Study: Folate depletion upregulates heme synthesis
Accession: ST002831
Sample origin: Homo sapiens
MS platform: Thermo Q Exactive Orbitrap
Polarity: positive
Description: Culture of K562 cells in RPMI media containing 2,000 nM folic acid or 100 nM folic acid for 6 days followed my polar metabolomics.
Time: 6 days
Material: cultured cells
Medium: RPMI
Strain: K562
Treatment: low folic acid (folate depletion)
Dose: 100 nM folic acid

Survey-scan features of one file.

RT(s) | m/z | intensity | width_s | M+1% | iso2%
1141 | 826.739 | 8.6e5 | 19 | - | -
1141 | 603.821 | 8.4e5 | 19 | - | -
1141 | 822.794 | 8.2e5 | 13 | - | -
1141 | 526.884 | 7.9e5 | 13 | - | -
1141 | 623.829 | 7.1e5 | 17 | - | -
1141 | 678.769 | 7.0e5 | 15 | - | -
1141 | 128.915 | 6.8e5 | 21 | - | -
1141 | 716.830 | 6.7e5 | 19 | - | -
1141 | 477.847 | 6.6e5 | 19 | - | -
1141 | 612.838 | 6.6e5 | 15 | - | -
1141 | 906.776 | 6.5e5 | 15 | - | -
1141 | 583.811 | 6.2e5 | 19 | - | -
1141 | 645.812 | 5.8e5 | 19 | - | -
1141 | 771.784 | 5.7e5 | 17 | - | -
1141 | 844.776 | 5.6e5 | 15 | - | -
1141 | 848.720 | 5.6e5 | 19 | - | -
1141 | 729.794 | 5.3e5 | 17 | - | -
1141 | 212.936 | 5.0e5 | 24 | - | -
1141 | 780.803 | 5.0e5 | 11 | - | -
1141 | 528.856 | 4.9e5 | 19 | - | -
1141 | 870.703 | 4.9e5 | 19 | - | -
1141 | 625.787 | 4.8e5 | 17 | - | -
1141 | 601.848 | 4.7e5 | 15 | - | -
1141 | 696.821 | 4.6e5 | 17 | - | -
1141 | 749.803 | 4.5e5 | 17 | - | -
1141 | 128.962 | 4.3e5 | 19 | - | -
1141 | 932.703 | 4.2e5 | 15 | - | -
1141 | 685.829 | 4.1e5 | 13 | - | -
1141 | 833.786 | 4.0e5 | 15 | - | -
1141 | 802.785 | 4.0e5 | 17 | - | -
1141 | 751.775 | 3.9e5 | 15 | - | -
1141 | 740.785 | 3.9e5 | 19 | - | -
1141 | 824.766 | 3.8e5 | 19 | - | -
1141 | 769.811 | 3.6e5 | 13 | - | -
1141 | 813.775 | 3.5e5 | 19 | - | -
1141 | 762.766 | 3.4e5 | 15 | - | -
1141 | 727.820 | 3.2e5 | 11 | - | -
1141 | 784.736 | 3.1e5 | 19 | - | -
1141 | 875.775 | 3.0e5 | 11 | - | -
1141 | 950.739 | 3.0e5 | 19 | - | -
